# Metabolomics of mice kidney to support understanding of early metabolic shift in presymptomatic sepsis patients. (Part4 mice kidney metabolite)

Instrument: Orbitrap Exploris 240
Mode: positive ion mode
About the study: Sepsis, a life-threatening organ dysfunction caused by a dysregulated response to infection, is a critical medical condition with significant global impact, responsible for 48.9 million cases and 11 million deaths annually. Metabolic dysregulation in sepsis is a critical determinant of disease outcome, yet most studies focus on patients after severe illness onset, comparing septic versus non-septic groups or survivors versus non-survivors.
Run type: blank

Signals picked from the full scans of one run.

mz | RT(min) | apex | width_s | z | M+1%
396.240 | 9.08 | 1.5e5 | 6 | - | -
394.316 | 9.08 | 1.3e5 | 5 | - | -
92.811 | 9.08 | 1.2e5 | 3 | - | -
239.200 | 9.08 | 1.1e5 | 41 | - | -
163.075 | 9.08 | 9.6e4 | 22 | - | -
413.211 | 9.08 | 8.3e4 | 5 | - | -
357.244 | 9.09 | 4.0e5 | 5 | - | -
488.158 | 9.09 | 2.0e5 | 58 | - | -
131.070 | 9.09 | 2.0e5 | 5 | - | -
209.190 | 9.09 | 1.2e5 | 18 | - | -
776.409 | 9.09 | 9.4e4 | 5 | - | -
189.112 | 9.09 | 9.0e4 | 25 | - | -
137.096 | 9.09 | 8.8e4 | 11 | - | -
600.698 | 9.09 | 8.2e4 | 7 | - | -
249.206 | 9.09 | 8.0e4 | 13 | - | -
495.224 | 9.09 | 7.4e4 | 6 | - | -
411.253 | 9.10 | 1.8e5 | 6 | - | -
535.335 | 9.10 | 1.3e5 | 32 | - | -
422.348 | 9.10 | 1.2e5 | 5 | - | -
296.899 | 9.10 | 1.1e5 | 9 | - | -
151.112 | 9.10 | 1.1e5 | 9 | - | -
248.900 | 9.10 | 1.0e5 | 22 | - | -
512.795 | 9.10 | 9.0e4 | 10 | - | -
521.328 | 9.10 | 9.0e4 | 10 | - | -
207.159 | 9.10 | 7.1e4 | 7 | - | -
87.084 | 9.11 | 2.1e5 | 14 | - | -
156.138 | 9.11 | 8.9e4 | 3 | - | -
440.869 | 9.11 | 8.8e4 | 11 | - | -
654.333 | 9.11 | 7.7e4 | 5 | - | -
299.062 | 9.12 | 3.2e5 | 3 | - | -
592.129 | 9.12 | 2.6e5 | 3 | - | -
298.082 | 9.12 | 1.3e5 | 3 | - | -
127.075 | 9.12 | 1.1e5 | 5 | - | -
189.978 | 9.12 | 7.9e4 | 9 | - | -
565.354 | 9.13 | 1.2e5 | 14 | - | -
244.191 | 9.13 | 8.1e4 | 5 | - | -
345.309 | 9.14 | 1.3e5 | 3 | - | -
704.515 | 9.14 | 9.0e4 | 3 | - | -
689.493 | 9.14 | 8.7e4 | 11 | 2 | 79
281.912 | 9.14 | 7.0e4 | 22 | - | -
267.232 | 9.14 | 6.8e4 | 3 | - | -
467.205 | 9.16 | 3.0e5 | 4 | - | -
445.224 | 9.16 | 2.5e5 | 3 | - | -
311.116 | 9.16 | 1.3e5 | 3 | - | -
87.085 | 9.16 | 9.4e4 | 3 | - | -
341.267 | 9.17 | 1.7e5 | 4 | - | -
660.487 | 9.17 | 1.3e5 | 18 | - | -
350.327 | 9.17 | 1.3e5 | 6 | - | -
264.253 | 9.17 | 1.2e5 | 5 | - | -
237.185 | 9.17 | 8.2e4 | 7 | - | -
99.080 | 9.17 | 7.6e4 | 4 | - | -
468.389 | 9.18 | 7.6e4 | 5 | - | -
458.181 | 9.19 | 1.6e5 | 3 | - | -
616.463 | 9.19 | 1.5e5 | 7 | - | -
337.272 | 9.19 | 8.4e4 | 5 | - | -
372.893 | 9.19 | 7.5e4 | 6 | - | -
255.232 | 9.20 | 3.7e5 | 12 | - | -
326.378 | 9.20 | 3.6e5 | 4 | - | -
484.384 | 9.20 | 2.3e5 | 9 | - | -
528.411 | 9.20 | 2.2e5 | 5 | - | -
422.311 | 9.20 | 2.0e5 | 5 | - | -
572.437 | 9.20 | 1.7e5 | 7 | - | -
376.298 | 9.20 | 1.2e5 | 7 | - | -
190.077 | 9.20 | 1.1e5 | 22 | - | -
463.137 | 9.20 | 1.1e5 | 3 | - | -
236.072 | 9.20 | 9.7e4 | 8 | - | -
521.327 | 9.20 | 8.6e4 | 3 | - | -
158.964 | 9.20 | 8.1e4 | 4 | - | -
325.199 | 9.20 | 7.1e4 | 5 | - | -
396.332 | 9.21 | 3.7e5 | 9 | 1 | 28
440.358 | 9.21 | 2.7e5 | 8 | - | -
295.226 | 9.21 | 1.3e5 | 24 | - | -
313.236 | 9.21 | 1.1e5 | 9 | - | -
195.174 | 9.21 | 9.7e4 | 6 | - | -
382.301 | 9.21 | 9.7e4 | 7 | - | -
667.479 | 9.22 | 1.3e5 | 11 | - | -
99.044 | 9.22 | 1.0e5 | 24 | - | -
654.259 | 9.22 | 1.0e5 | 7 | - | -
543.341 | 9.22 | 8.6e4 | 5 | - | -
144.065 | 9.22 | 8.3e4 | 17 | - | -
437.374 | 9.23 | 1.9e5 | 3 | - | -
300.290 | 9.24 | 2.0e5 | 5 | - | -
237.221 | 9.24 | 1.7e5 | 11 | - | -
267.195 | 9.24 | 1.6e5 | 9 | - | -
226.217 | 9.24 | 1.6e5 | 4 | - | -
385.293 | 9.25 | 4.4e5 | 3 | - | -
503.205 | 9.25 | 3.9e5 | 4 | - | -
637.469 | 9.25 | 2.9e5 | 24 | 2 | 92
397.128 | 9.25 | 2.0e5 | 3 | - | -
321.149 | 9.25 | 1.7e5 | 3 | - | -
85.101 | 9.25 | 1.3e5 | 37 | - | -
221.117 | 9.25 | 1.0e5 | 20 | - | -
109.101 | 9.27 | 4.8e5 | 4 | - | -
95.085 | 9.27 | 4.6e5 | 5 | - | -
306.264 | 9.27 | 4.6e5 | 3 | - | -
415.210 | 9.27 | 4.3e5 | 5 | 1 | 26
301.218 | 9.27 | 4.3e5 | 4 | - | -
201.185 | 9.27 | 3.9e5 | 4 | - | -
372.347 | 9.27 | 3.2e5 | 4 | - | -
394.329 | 9.27 | 2.5e5 | 4 | - | -
